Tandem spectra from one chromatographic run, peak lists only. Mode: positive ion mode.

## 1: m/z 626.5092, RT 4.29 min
{"MZ": [624.4042,379.2638,284.1491,489.2840,285.1644,348.2369,456.6816,611.1829,576.8513,356.9160,414.8534,420.8528,380.2768,182.0267],
 "ab": [100,74,40,27,27,27,27,26,25,25,25,25,24,24]}

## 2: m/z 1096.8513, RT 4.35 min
{"MZ": [493.2670,494.2676,626.4248,627.4263,495.2758],
 "ab": [100,23,13,5,4]}

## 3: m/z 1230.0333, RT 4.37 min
{"MZ": [626.4246,627.4266,628.4312,629.4360,140.0793,445.4483,756.3671,627.3086,419.2494,193.1220,627.7023,893.5715,1149.7776],
 "ab": [100,37,10,6,5,4,4,3,3,3,3,3,3]}

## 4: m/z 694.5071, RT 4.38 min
{"MZ": [626.4245,627.4308,628.4273,612.3679,335.2084,626.5513,563.3292,692.4081,154.0813,529.2896,581.5959,149.0935,182.0371,195.1431],
 "ab": [100,45,16,13,10,9,9,9,9,9,9,8,8,8]}

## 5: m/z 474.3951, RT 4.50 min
{"MZ": [248.1641,249.1697,169.0844,158.0742,135.0854,461.4106,199.1447,220.1667,221.1694,439.1648,441.3441,162.9749,260.0650,269.0751],
 "ab": [100,59,57,56,50,49,48,45,44,42,42,40,39,38]}

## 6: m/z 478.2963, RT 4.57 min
{"MZ": [107.9696,403.0050,134.1021,366.1942,315.0204,219.0971,476.2877,230.9005,232.9186,242.9733,341.8291,166.0016,173.0743,226.9492],
 "ab": [100,97,80,75,72,69,69,66,62,62,62,61,61,61]}

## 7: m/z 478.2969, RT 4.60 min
{"MZ": [239.0900,476.2757,107.0906,414.2508,339.1340,194.9467,375.9139,162.0896,394.9051,458.0487,305.0007,263.1611,318.7963,451.2899],
 "ab": [100,97,95,93,92,86,80,75,75,75,73,68,64,64]}

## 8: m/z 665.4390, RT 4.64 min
{"MZ": [579.2844,482.2237,353.1942,324.1874,497.2846,581.7622,623.7587,189.1261,651.2789,356.9185,561.8692,661.3312,360.9131,572.8411],
 "ab": [100,51,44,39,37,37,37,35,35,35,34,34,33,33]}

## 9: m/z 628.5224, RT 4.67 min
{"MZ": [626.4240,363.1171,274.1258,266.1884,480.2223,154.9356,347.0478,205.1255,323.1318,458.0371,564.1788,584.1075,159.1195,273.1186],
 "ab": [100,61,56,55,55,52,52,49,49,48,48,47,46,44]}

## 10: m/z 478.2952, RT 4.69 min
{"MZ": [476.3481,250.1812,222.1846,251.1834,292.6979,476.2148,284.8870,119.0518,193.0349,403.2136,250.1095,472.5179,165.0727,196.1388],
 "ab": [100,58,28,24,23,22,21,19,17,17,17,16,15,15]}

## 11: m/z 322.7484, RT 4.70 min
{"MZ": [232.1340,301.2773,190.7883,301.3567,219.1306,187.1096,316.2195,178.0841,227.9714,136.9888,163.0312,224.1004,305.2413,264.1601],
 "ab": [100,76,74,68,67,66,64,61,60,58,58,58,58,56]}

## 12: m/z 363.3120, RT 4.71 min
{"MZ": [250.1794,322.7079,251.1821,323.2046,222.1822,323.7144,361.1466,341.3153,315.7176,109.1039,342.6621,324.2062,275.1781,154.9581],
 "ab": [100,57,23,15,15,13,9,7,6,6,6,6,6,5]}

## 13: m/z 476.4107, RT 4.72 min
{"MZ": [250.1793,363.2607,251.1848,364.2661,196.1321,314.7107,354.6963,222.1828,147.0801,323.1966,330.6873,460.3231,386.6895,392.0608],
 "ab": [100,45,21,17,13,8,8,8,7,7,7,7,6,6]}

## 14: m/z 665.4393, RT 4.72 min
{"MZ": [579.2785,496.2743,410.2021,637.3531,580.2833,568.2956,510.2732,650.7171,354.6963,517.3544,650.4291,648.3489,111.0789,387.1827],
 "ab": [100,53,45,38,34,32,28,24,24,23,23,22,22,22]}

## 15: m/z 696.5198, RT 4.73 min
{"MZ": [628.4399,629.4436,630.4468,650.4250,690.4154,644.3922,379.2657,662.4233,652.4323,631.4492,648.4008,651.4340,375.1750],
 "ab": [100,37,12,8,7,5,4,4,4,4,4,3,3]}

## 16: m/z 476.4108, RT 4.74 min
{"MZ": [250.1801,363.2617,251.1822,196.1338,222.1869,364.2671,95.0851,315.7071,142.0872,323.2075,416.1338,364.3169,401.6654],
 "ab": [100,28,20,18,13,9,5,4,4,4,3,3,3]}

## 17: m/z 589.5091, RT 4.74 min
{"MZ": [250.1802,363.2624,196.1321,222.1843,251.1835,364.2641,214.0729,476.3700,506.4152,322.7057,231.1705,477.3547,578.4763,585.4365],
 "ab": [100,47,25,24,24,8,8,7,6,6,5,5,5,5]}

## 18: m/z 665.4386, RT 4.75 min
{"MZ": [579.2783,568.3059,580.2806,484.2386,637.3500,410.2079,283.0968,354.7002,426.2119,386.1577,284.1088,663.3540,190.0253,300.2046],
 "ab": [100,59,51,48,47,45,29,29,26,25,23,23,22,22]}

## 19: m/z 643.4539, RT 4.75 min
{"MZ": [284.1486,142.0869,170.0799,341.2037,120.0789,468.3071,174.1330,496.3003,297.1803,152.0745,285.1483,369.1990,315.7063,614.4276],
 "ab": [100,97,74,42,42,37,32,30,28,26,26,26,25,25]}

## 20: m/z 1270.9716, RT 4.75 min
{"MZ": [665.3510,666.3544,667.3574,629.4454,628.4407],
 "ab": [100,53,12,10,10]}

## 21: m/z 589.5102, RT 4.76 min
{"MZ": [250.1796,363.2667,222.1850,251.1851,196.1327,364.2671,197.1288,476.3474,477.3564,95.0905,323.2038,526.6512,97.0623,213.1277],
 "ab": [100,23,20,18,10,9,7,7,6,6,5,5,4,4]}

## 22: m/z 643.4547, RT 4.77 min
{"MZ": [170.0811,284.1483,142.0855,341.2056,315.1869,285.1523,183.1059,468.3049,230.1563,369.1990,259.1795,316.2123,614.4243,275.1781],
 "ab": [100,86,46,45,35,33,31,31,30,29,28,28,28,27]}

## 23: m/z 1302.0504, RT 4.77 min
{"MZ": [628.4412,696.4296,629.4412,697.4301,630.4462,644.4012,645.4056,650.4205,692.4152,690.4030,698.4324,646.4102,694.4104],
 "ab": [100,52,38,18,9,8,8,7,7,6,5,4,4]}

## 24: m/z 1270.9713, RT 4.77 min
{"MZ": [665.3527,666.3558,667.3598,628.4385,629.4393,668.3661,665.4513],
 "ab": [100,47,11,11,7,4,3]}

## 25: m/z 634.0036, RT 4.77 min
{"MZ": [630.4460,631.4487,330.6921,250.1800,363.2650,331.1925,629.4394,632.4498,630.5349,196.1333,322.7086],
 "ab": [100,43,16,8,7,5,5,5,4,4,3]}

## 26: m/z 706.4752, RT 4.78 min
{"MZ": [660.3768,661.3765,662.3831,658.3779,548.3062,644.4048,448.2162,304.0990,335.1395,629.4413,663.3877,547.2888,659.3859,250.0217],
 "ab": [100,49,28,23,17,17,16,15,13,12,12,11,11,11]}

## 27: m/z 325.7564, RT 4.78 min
{"MZ": [323.2068,323.7092,322.7066,324.2086,302.1792,294.1677,196.1336,285.2742,315.7116,56.9801,244.1572,280.1715,255.1764,154.0800],
 "ab": [100,65,17,11,7,6,6,5,4,4,4,4,3,3]}

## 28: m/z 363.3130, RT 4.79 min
{"MZ": [250.1803,251.1831,222.1850,322.7069,323.2079],
 "ab": [100,15,9,9,5]}

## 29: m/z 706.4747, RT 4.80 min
{"MZ": [660.3749,661.3816,662.3741,547.2986,561.3129,435.2143,411.2036,448.2210,519.2843,548.2883,658.3814,645.4185,417.1797,644.4044],
 "ab": [100,26,13,12,10,10,8,8,8,7,6,6,6,6]}

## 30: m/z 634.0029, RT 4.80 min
{"MZ": [630.4443,631.4494,330.6923,632.4494,629.4466,331.1935,250.1774],
 "ab": [100,32,13,7,7,4,4]}

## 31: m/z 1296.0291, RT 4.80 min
{"MZ": [628.4414,644.4051,690.4101,696.4278,691.4149,645.4081,629.4432,697.4307,646.4077,650.4198,692.4109,688.3929,694.4022,686.4016],
 "ab": [100,88,84,53,35,31,30,19,14,9,8,7,6,4]}

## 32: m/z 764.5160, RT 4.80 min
{"MZ": [628.4382,629.4438,630.4536,762.2691,446.2251,628.3608,761.2831,189.1294,474.1767,668.4109,337.1777,378.2608,628.5453,322.7068],
 "ab": [100,33,15,15,13,12,11,10,10,10,10,10,10,10]}

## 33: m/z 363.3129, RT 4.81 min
{"MZ": [250.1803,251.1828,222.1858,322.7060,323.2074],
 "ab": [100,21,13,11,9]}

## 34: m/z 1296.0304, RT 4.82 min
{"MZ": [628.4392,644.4053,690.4094,645.4075,696.4252,691.4142,629.4436,646.4081,692.4117,697.4333,650.4188,687.4014,686.4019,694.4079],
 "ab": [100,99,92,40,39,34,25,9,9,8,7,4,4,3]}

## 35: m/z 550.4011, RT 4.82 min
{"MZ": [322.7065,323.2079,323.7063,324.6998,325.7178,480.2271,324.2064],
 "ab": [100,45,8,6,4,4,3]}

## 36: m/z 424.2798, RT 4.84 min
{"MZ": [218.0562,147.0422,183.0195,220.0518,200.0502,201.0288,136.0964,254.8877,380.2106,131.0830,189.1982,103.0569,125.0197,145.1059],
 "ab": [100,75,59,46,42,32,30,30,30,28,28,28,28,28]}

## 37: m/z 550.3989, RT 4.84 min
{"MZ": [322.7070,323.2080,323.7098,325.7124,326.2127,324.7014],
 "ab": [100,43,11,4,3,3]}

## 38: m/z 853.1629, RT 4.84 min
{"MZ": [625.4324,625.9329,626.4344,322.7051,626.9309,323.2068,627.4363],
 "ab": [100,71,26,16,12,7,4]}

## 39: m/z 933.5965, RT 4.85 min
{"MZ": [478.2334,480.2310,479.2368,481.2336],
 "ab": [100,28,26,7]}

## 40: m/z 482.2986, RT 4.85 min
{"MZ": [480.2309,479.2357],
 "ab": [100,45]}

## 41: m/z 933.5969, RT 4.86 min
{"MZ": [478.2343,480.2311,479.2366,481.2331],
 "ab": [100,29,23,7]}

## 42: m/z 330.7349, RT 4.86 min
{"MZ": [196.1327,250.1782,222.0554,251.1310,277.1661,157.0486,227.0688,225.0374,124.9686,145.9485,253.1017,267.1447,186.0186,275.1490],
 "ab": [100,59,51,44,44,37,37,36,35,35,35,34,33,33]}

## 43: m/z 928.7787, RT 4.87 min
{"MZ": [478.2340,479.2367,625.4327,456.2505,625.9327,480.2303,424.2245],
 "ab": [100,13,10,7,6,5,4]}

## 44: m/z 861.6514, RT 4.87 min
{"MZ": [330.6912,633.4178,633.9222,634.4168,331.1951,634.9217,331.6903,250.1795,660.3751,635.4203,476.3430,363.2608,222.1810,332.1999],
 "ab": [100,79,67,41,34,31,26,24,24,17,15,15,14,12]}

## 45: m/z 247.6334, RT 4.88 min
{"MZ": [222.1871,241.0989,206.0821,214.0981,239.1192,147.0419,231.0894,205.1092,192.1134,232.1129,103.0186,225.1241,109.0252,220.1005],
 "ab": [100,41,31,30,30,23,20,20,20,19,19,18,18,18]}

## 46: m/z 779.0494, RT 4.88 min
{"MZ": [322.7069,550.8297,550.3275,323.2086,551.3285,551.8284,323.7121,345.1833,325.7105,552.3249,553.3371,553.8385,552.8307,325.2099],
 "ab": [100,54,52,50,30,9,9,4,4,4,4,3,3,3]}

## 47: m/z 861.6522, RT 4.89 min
{"MZ": [330.6926,331.1956,633.4157,634.9180,633.9178,634.4160,331.6964,363.2666,661.3801,250.1781,636.4160,479.2393,625.4379,332.2029],
 "ab": [100,45,44,44,42,38,27,22,20,19,15,15,14,13]}

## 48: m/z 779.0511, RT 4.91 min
{"MZ": [322.7068,550.3282,323.2075,550.8286,551.3275,323.7077,551.8318,552.3242,324.2062,554.8342,553.3294],
 "ab": [100,45,32,27,18,9,8,5,4,3,3]}

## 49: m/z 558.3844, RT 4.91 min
{"MZ": [330.6938,331.1960,196.1323,331.6973,510.1715,474.2017,512.1721,511.1645,310.1640,353.1503,456.2381,335.2194,274.1467,457.1664],
 "ab": [100,76,36,28,23,17,15,14,12,12,12,11,11,11]}

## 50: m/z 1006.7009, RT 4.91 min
{"MZ": [550.3281,322.7064,550.8310,551.3303,551.8300,323.2094,480.2318,478.2303,552.3303,323.7100,479.2368,325.7150,481.2339,324.6991],
 "ab": [100,76,72,57,23,22,22,20,11,9,8,7,6,5]}

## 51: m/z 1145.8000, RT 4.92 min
{"MZ": [644.4064,690.4124,628.4401,645.4056,691.4105,696.4276,629.4443,478.2341,646.4080,692.4189,687.4083,694.4056,651.4451,675.8593],
 "ab": [100,61,45,32,27,19,15,13,10,7,6,6,5,5]}

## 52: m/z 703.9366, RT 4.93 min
{"MZ": [475.2243,476.2254,475.7263,476.7234,424.2249,494.1961,477.2244,438.1710,660.3770,456.2494,432.1974,200.0461,425.2278,426.2232],
 "ab": [100,80,62,54,47,23,21,18,16,15,12,11,11,10]}

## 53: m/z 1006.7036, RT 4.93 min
{"MZ": [550.3299,322.7059,550.8300,551.3282,323.2076,480.2327,478.2350,551.8287,479.2347,552.3253,325.7155,323.7082,481.2289,778.9465],
 "ab": [100,56,55,46,32,23,19,19,14,10,6,6,6,6]}

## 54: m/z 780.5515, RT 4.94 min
{"MZ": [322.7059,550.3254,323.2061,550.8289,551.3297,551.8280,323.7071,325.7140,326.2123,324.7026,552.3282,330.6902,324.2103,345.1878],
 "ab": [100,60,42,37,30,20,12,9,8,7,7,6,5,5]}

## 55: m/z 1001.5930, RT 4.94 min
{"MZ": [322.7064,478.2326,550.3296,323.2084,480.2298,550.8287,479.2361,551.3305,551.8187,481.2338,542.2054,323.7120,546.2188,315.7185],
 "ab": [100,90,44,37,33,30,27,27,10,8,8,7,6,5]}

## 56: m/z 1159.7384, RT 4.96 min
{"MZ": [475.2241,476.2227,475.7284,476.7233,703.8443,702.8476,703.3478,704.3497,477.2232,704.8450,477.7211,456.2495,705.3456,932.4664],
 "ab": [100,75,40,40,36,28,24,24,21,18,15,10,10,6]}

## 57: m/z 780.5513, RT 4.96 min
{"MZ": [322.7057,550.3268,323.2077,550.8305,551.3321,323.7076,551.8273,325.7126,324.2104,552.3337,554.3334,283.1978,324.7040,553.3373],
 "ab": [100,37,25,24,16,13,12,6,5,4,4,4,4,3]}

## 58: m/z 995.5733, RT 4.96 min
{"MZ": [478.2320,540.2028,438.1715,494.1968,432.1971,542.2015,541.2088,496.1963,440.1638,495.2006,456.1781,439.1721,497.2052,543.2022],
 "ab": [100,100,53,48,33,32,30,18,16,16,15,14,13,12]}

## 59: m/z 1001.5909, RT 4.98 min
{"MZ": [478.2321,322.7087,480.2313,550.3276,479.2368,323.2069,481.2314,542.1989,550.8257,496.1945,551.3287,546.2141,551.8273,314.7180],
 "ab": [100,40,35,28,27,18,17,14,14,10,9,8,8,7]}

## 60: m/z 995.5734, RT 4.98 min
{"MZ": [540.2022,478.2325,542.2015,541.2079,438.1699,494.1952,496.1935,432.1935,495.1966,543.2035,546.2114,479.2447,434.1969,480.2232],
 "ab": [100,88,41,38,38,32,30,27,20,19,19,17,15,12]}

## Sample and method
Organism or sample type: Cyanobacteria
MS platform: maXis
Preparation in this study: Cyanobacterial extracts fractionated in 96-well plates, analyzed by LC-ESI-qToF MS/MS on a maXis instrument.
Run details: method: LC-ESI-qToF MS/MS, maXis
Title: Cyanobacteria
Accession: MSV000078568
